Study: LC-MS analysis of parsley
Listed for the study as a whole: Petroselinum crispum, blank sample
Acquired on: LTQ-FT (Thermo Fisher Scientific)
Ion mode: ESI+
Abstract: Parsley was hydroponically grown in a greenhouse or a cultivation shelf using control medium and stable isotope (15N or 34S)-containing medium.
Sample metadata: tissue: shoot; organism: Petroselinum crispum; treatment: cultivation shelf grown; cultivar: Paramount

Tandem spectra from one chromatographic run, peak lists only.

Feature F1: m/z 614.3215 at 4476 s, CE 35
MZ = np.array([605.693,597.205,596.516,595.497,581.346,576.817,572.929,554.347,551.277,544.932,540.348,526.223,509.919,500.256,479.883,475.038,431.363,430.191,412.009,369.308,349.699,326.090])
abundance = np.array([170,170,999,863,156,331,313,269,157,214,235,165,186,208,193,160,154,162,188,269,317,151])

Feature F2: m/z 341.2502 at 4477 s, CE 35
MZ = np.array([323.238,313.280,305.272,299.104,247.283,245.214,231.064,217.056,205.226,203.153,187.102,175.011,173.072,163.048,161.114,149.119,146.993,137.056,135.090,122.967,121.064,109.006])
abundance = np.array([999,11,34,13,48,15,18,13,15,13,11,17,13,13,20,25,19,10,32,14,24,19])

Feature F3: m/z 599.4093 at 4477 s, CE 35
MZ = np.array([581.548,580.561,563.499,555.280,545.269,525.415,507.495,493.347,489.385,441.454,380.088,373.427,364.338,359.034,299.236,291.366,261.276,225.271,223.247,221.163,209.003,207.114])
abundance = np.array([523,99,112,38,40,55,999,50,49,86,44,51,34,44,63,34,49,41,35,147,44,54])

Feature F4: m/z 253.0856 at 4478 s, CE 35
MZ = np.array([238.140,235.032,224.990,212.247,211.163,199.084,197.057,195.003,194.043,185.072,183.228,175.045,168.009,166.961,165.934,152.036,151.042,135.024,129.075,123.880,105.057,102.953])
abundance = np.array([114,74,76,19,15,15,72,20,15,62,11,12,29,16,13,66,999,19,74,15,12,21])

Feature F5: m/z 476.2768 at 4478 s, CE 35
MZ = np.array([459.093,458.213,433.385,415.248,335.348,317.183,261.254,243.286])
abundance = np.array([17,999,17,84,749,17,34,34])

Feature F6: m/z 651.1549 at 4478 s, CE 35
MZ = np.array([633.522,632.528,615.411,565.036,519.133,491.516,475.238,433.212,403.141,313.177,271.077])
abundance = np.array([28,45,14,48,683,21,36,39,21,15,999])

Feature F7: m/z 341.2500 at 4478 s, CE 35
MZ = np.array([323.242,305.253,299.236,295.067,259.236,247.273,245.209,231.076,217.046,205.240,203.074,182.978,175.108,173.165,163.076,161.050,159.123,149.134,146.952,135.030,121.070,109.047])
abundance = np.array([999,35,26,10,11,53,20,13,22,10,14,10,12,10,13,24,11,29,18,33,31,21])

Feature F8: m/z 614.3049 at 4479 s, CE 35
MZ = np.array([597.400,596.291,595.304,590.875,586.027,583.322,582.414,581.465,578.467,577.474,570.283,556.904,551.073,537.803,526.772,512.078,501.044,479.166,460.173,447.172,387.267,261.199])
abundance = np.array([345,773,999,205,349,295,208,308,320,469,390,270,235,216,331,284,584,215,341,311,297,242])

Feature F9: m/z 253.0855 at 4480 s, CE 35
MZ = np.array([239.250,238.118,235.197,234.003,225.035,216.966,212.267,211.041,207.004,197.141,185.171,178.979,168.907,167.074,162.003,151.988,151.059,137.166,129.109,104.901,103.015,77.069])
abundance = np.array([19,175,83,18,139,20,21,53,48,41,15,66,31,37,29,44,999,16,78,16,21,19])

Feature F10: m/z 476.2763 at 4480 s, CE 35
MZ = np.array([458.242,433.240,415.281,335.354,317.247,304.380,261.189,243.174])
abundance = np.array([999,19,146,788,11,21,49,28])

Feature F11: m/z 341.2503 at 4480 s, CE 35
MZ = np.array([323.295,313.378,299.059,245.233,231.194,217.076,203.075,189.058,175.049,173.035,161.124,149.076,147.069,135.121,123.073,121.070,109.037,106.987])
abundance = np.array([999,13,17,13,19,26,15,10,12,15,19,25,18,40,11,30,19,12])

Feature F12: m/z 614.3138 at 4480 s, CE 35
MZ = np.array([596.459,595.574,586.554,585.298,582.480,581.417,573.114,567.688,561.151,555.458,553.923,553.225,537.293,520.312,509.567,469.749,461.827,433.397,425.424,415.223,383.265,339.339])
abundance = np.array([623,999,126,143,247,144,156,373,139,158,122,305,228,187,121,128,169,221,121,190,142,127])

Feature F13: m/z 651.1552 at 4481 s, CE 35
MZ = np.array([633.316,632.431,565.339,519.225,491.443,475.210,433.154,403.212,271.135])
abundance = np.array([37,29,42,590,13,37,56,28,999])

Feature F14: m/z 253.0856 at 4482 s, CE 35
MZ = np.array([251.129,239.179,238.158,235.107,226.022,225.117,217.018,207.071,197.175,185.220,179.000,171.153,168.114,167.122,165.035,157.032,155.119,151.947,151.007,130.037,129.015,109.944])
abundance = np.array([19,56,150,157,32,194,22,27,100,20,39,24,17,16,32,14,18,68,999,25,71,15])

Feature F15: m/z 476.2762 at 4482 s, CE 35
MZ = np.array([458.320,433.228,415.241,335.276,317.336,261.262,243.261])
abundance = np.array([999,19,93,715,13,74,27])

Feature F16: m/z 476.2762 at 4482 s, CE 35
MZ = np.array([459.228,458.277,449.280,441.429,434.250,433.179,431.372,416.364,415.239,410.147,349.303,336.320,335.316,323.305,305.177,262.231,261.288,198.086])
abundance = np.array([999,855,15,12,17,10,10,93,99,11,11,657,721,21,15,46,55,11])

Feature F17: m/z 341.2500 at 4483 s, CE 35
MZ = np.array([323.284,313.155,305.323,299.229,297.260,295.174,258.947,247.308,245.168,231.084,205.238,203.105,187.228,175.014,173.047,161.012,149.102,147.005,135.087,123.070,121.074,109.094])
abundance = np.array([999,17,39,21,13,13,16,42,19,16,13,15,17,16,15,15,19,23,55,13,42,17])

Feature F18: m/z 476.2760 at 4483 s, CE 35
MZ = np.array([458.250,433.309,415.270,335.367])
abundance = np.array([999,17,94,723])

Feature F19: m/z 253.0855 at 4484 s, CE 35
MZ = np.array([251.083,239.165,238.150,235.153,233.019,225.943,225.116,222.952,217.069,211.887,211.147,207.000,185.161,182.070,179.137,167.079,152.087,150.974,140.918,129.046,103.021,97.005])
abundance = np.array([25,21,164,115,21,29,101,23,27,21,40,20,25,19,29,24,54,999,28,97,23,23])

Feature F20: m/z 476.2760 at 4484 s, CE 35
MZ = np.array([468.217,460.090,459.254,458.264,441.449,433.170,416.249,415.207,378.451,336.299,335.240,333.355,318.260,305.375,304.249,262.183,261.202,244.195,243.209])
abundance = np.array([21,14,999,962,12,24,67,92,16,635,752,15,12,18,20,38,55,21,28])

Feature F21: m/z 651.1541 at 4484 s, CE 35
MZ = np.array([633.471,632.557,579.176,565.219,519.264,501.417,475.223,433.196,403.147,313.149,271.099])
abundance = np.array([20,29,11,61,672,21,34,61,32,11,999])

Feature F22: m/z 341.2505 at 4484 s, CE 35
MZ = np.array([323.258,309.212,305.272,300.068,299.252,295.175,247.278,245.261,231.153,217.204,203.135,189.122,187.076,175.016,173.097,161.110,149.127,147.123,135.173,123.082,121.084,109.081])
abundance = np.array([999,10,37,10,19,11,49,14,19,19,13,12,11,15,13,22,24,26,35,13,45,25])

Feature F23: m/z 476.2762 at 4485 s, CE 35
MZ = np.array([458.251,433.158,415.362,414.750,335.346,317.230,304.281,261.196,243.206,155.107])
abundance = np.array([999,19,77,13,753,11,16,55,24,14])

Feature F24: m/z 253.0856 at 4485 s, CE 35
MZ = np.array([239.296,238.065,235.207,225.150,207.200,197.114,195.129,194.013,193.054,184.952,183.051,178.842,169.177,167.056,165.020,151.971,151.007,144.895,128.991,123.109,119.060,102.981])
abundance = np.array([23,136,94,77,16,85,16,23,16,28,15,42,29,43,28,52,999,23,59,26,18,26])

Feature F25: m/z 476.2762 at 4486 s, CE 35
MZ = np.array([459.247,458.285,434.334,433.256,416.279,415.214,406.499,336.313,335.299,304.367,261.164,243.108])
abundance = np.array([850,999,12,26,69,79,12,548,747,10,74,24])

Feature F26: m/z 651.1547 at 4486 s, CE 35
MZ = np.array([641.368,633.286,632.411,572.961,565.104,519.164,501.192,483.196,475.204,433.118,403.141,313.027,271.123])
abundance = np.array([11,38,47,12,54,759,24,13,47,58,25,13,999])

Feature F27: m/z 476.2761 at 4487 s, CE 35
MZ = np.array([458.304,433.408,415.212,335.296,261.296,243.213])
abundance = np.array([999,12,91,774,54,27])

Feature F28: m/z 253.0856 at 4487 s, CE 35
MZ = np.array([251.177,239.245,238.105,235.109,225.189,212.041,211.176,207.022,198.177,197.036,182.234,179.136,171.021,169.905,167.128,165.042,155.028,154.047,152.079,150.970,129.079,102.993])
abundance = np.array([21,36,223,115,120,22,41,19,18,51,28,54,40,23,55,20,40,36,60,999,128,52])

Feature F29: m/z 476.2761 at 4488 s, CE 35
MZ = np.array([459.330,458.239,441.503,433.361,416.332,415.257,378.325,336.295,335.291,318.248,317.279,304.294,262.259,261.291,244.294,243.192])
abundance = np.array([876,999,11,31,67,107,25,566,896,15,18,25,33,49,13,25])

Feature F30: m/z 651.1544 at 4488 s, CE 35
MZ = np.array([633.169,632.022,619.570,565.196,519.168,518.513,501.243,475.136,433.123,403.329,313.204,271.093])
abundance = np.array([47,13,14,50,558,24,17,28,71,18,11,999])

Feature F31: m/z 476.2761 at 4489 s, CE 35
MZ = np.array([459.009,458.207,433.427,415.246,335.309,317.313,261.281,243.304])
abundance = np.array([14,999,12,101,774,15,55,24])

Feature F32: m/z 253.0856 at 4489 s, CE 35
MZ = np.array([238.005,235.120,225.260,217.136,211.121,210.040,207.130,197.251,192.998,185.114,182.088,181.124,179.200,175.173,169.126,166.974,166.121,156.968,151.958,151.005,128.951,123.053])
abundance = np.array([112,67,41,34,42,20,26,63,25,58,32,31,25,24,24,46,23,20,61,999,186,25])

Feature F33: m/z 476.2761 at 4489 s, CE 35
MZ = np.array([468.407,459.274,458.272,434.313,433.349,416.313,415.221,336.390,335.324,318.239,317.345,262.304,261.268,244.252,243.294,154.988])
abundance = np.array([14,760,999,19,20,61,99,471,818,13,11,25,40,11,25,12])

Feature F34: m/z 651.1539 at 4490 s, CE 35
MZ = np.array([633.458,632.664,619.457,591.458,565.176,519.217,475.148,433.090,403.224,367.216,313.085,271.064])
abundance = np.array([25,31,13,11,74,569,31,44,22,11,13,999])

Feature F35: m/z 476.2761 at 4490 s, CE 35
MZ = np.array([458.258,415.437,414.836,335.353,304.298,261.202,243.202])
abundance = np.array([999,71,15,759,19,47,22])

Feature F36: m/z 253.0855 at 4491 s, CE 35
MZ = np.array([239.090,238.079,234.989,226.094,225.177,224.260,211.224,198.830,197.100,195.187,188.879,179.142,175.010,169.139,166.833,165.083,151.984,151.058,130.152,128.898,122.868,109.036])
abundance = np.array([17,190,78,32,94,24,54,17,31,38,24,22,34,40,54,23,55,999,18,76,25,24])

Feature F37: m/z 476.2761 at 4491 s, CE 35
MZ = np.array([459.248,458.303,441.445,433.385,416.298,415.267,336.352,335.319,318.345,317.278,262.280,261.258,243.262,199.030,155.094])
abundance = np.array([615,999,10,13,46,108,437,859,14,16,22,58,29,11,10])

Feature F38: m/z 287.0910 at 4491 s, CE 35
MZ = np.array([202.964,201.000])
abundance = np.array([999,14])

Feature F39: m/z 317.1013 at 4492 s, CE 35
MZ = np.array([233.041,232.017,231.055])
abundance = np.array([999,84,79])

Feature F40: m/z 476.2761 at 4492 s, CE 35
MZ = np.array([458.317,415.329,335.277,261.307])
abundance = np.array([999,79,667,54])

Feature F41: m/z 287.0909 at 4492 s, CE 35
MZ = np.array([202.992,201.029])
abundance = np.array([999,14])

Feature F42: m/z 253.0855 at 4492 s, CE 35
MZ = np.array([238.957,238.131,235.225,226.282,225.197,217.222,210.130,196.992,183.107,179.141,175.130,169.047,167.002,165.110,157.159,155.177,152.047,151.023,141.129,128.920,109.037,103.059])
abundance = np.array([29,111,122,26,139,76,22,89,30,25,26,36,25,36,14,14,70,999,21,134,32,40])

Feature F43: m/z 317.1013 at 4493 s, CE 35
MZ = np.array([233.042,232.242,231.055])
abundance = np.array([999,112,96])

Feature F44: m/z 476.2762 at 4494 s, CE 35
MZ = np.array([458.237,433.196,415.257,335.281,317.318,304.333,261.270,243.260,155.012])
abundance = np.array([999,13,98,667,17,18,45,31,13])

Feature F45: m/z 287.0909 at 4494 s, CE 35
MZ = np.array([202.995,201.084])
abundance = np.array([999,15])

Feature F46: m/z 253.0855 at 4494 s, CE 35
MZ = np.array([239.143,238.081,235.251,225.190,212.028,211.185,206.049,197.053,185.046,179.082,176.961,169.196,167.171,157.034,155.019,152.043,151.053,147.049,129.019,102.878,94.974,76.993])
abundance = np.array([50,197,83,74,18,24,19,110,35,62,16,54,33,48,31,109,999,26,128,25,24,16])

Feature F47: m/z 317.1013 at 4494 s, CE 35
MZ = np.array([234.078,233.058,232.180,231.080])
abundance = np.array([432,999,147,93])

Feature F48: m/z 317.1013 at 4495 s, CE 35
MZ = np.array([233.026,232.215,231.081])
abundance = np.array([999,104,97])

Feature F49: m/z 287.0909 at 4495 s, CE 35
MZ = np.array([202.960,201.027])
abundance = np.array([999,16])

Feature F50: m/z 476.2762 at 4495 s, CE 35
MZ = np.array([458.202,433.320,415.294,335.370,304.336,261.254,243.280])
abundance = np.array([999,14,93,700,11,47,33])

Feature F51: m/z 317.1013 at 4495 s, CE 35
MZ = np.array([234.029,233.088,232.203,231.039])
abundance = np.array([375,999,136,93])

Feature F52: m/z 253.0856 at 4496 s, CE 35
MZ = np.array([238.999,238.164,235.265,225.180,211.143,210.096,198.218,197.146,195.249,185.107,182.990,182.032,179.149,167.113,151.962,151.010,133.000,129.023,123.068,119.088,107.073,103.099])
abundance = np.array([28,125,60,94,49,36,28,67,20,59,13,22,48,18,84,999,21,75,12,16,33,14])

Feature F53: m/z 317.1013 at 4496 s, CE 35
MZ = np.array([233.047,232.253,231.017])
abundance = np.array([999,122,97])

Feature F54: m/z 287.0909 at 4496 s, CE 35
MZ = np.array([202.996,200.995])
abundance = np.array([999,18])

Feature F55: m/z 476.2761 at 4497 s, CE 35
MZ = np.array([459.178,458.214,415.227,335.291,304.357,261.290,243.263])
abundance = np.array([13,999,124,756,26,44,24])

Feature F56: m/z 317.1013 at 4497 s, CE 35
MZ = np.array([234.020,233.050,232.180,231.099])
abundance = np.array([256,999,108,80])

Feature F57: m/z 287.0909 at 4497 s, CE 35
MZ = np.array([204.019,203.003,201.053])
abundance = np.array([297,999,15])

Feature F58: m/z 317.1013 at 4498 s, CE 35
MZ = np.array([233.018,232.021,231.096])
abundance = np.array([999,74,92])

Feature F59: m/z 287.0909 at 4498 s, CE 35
MZ = np.array([203.025,202.108,201.046])
abundance = np.array([999,20,15])

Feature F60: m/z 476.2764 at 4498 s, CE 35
MZ = np.array([458.244,415.257,335.314,317.388,304.359,261.244,243.227,154.965])
abundance = np.array([999,90,692,16,16,42,19,14])
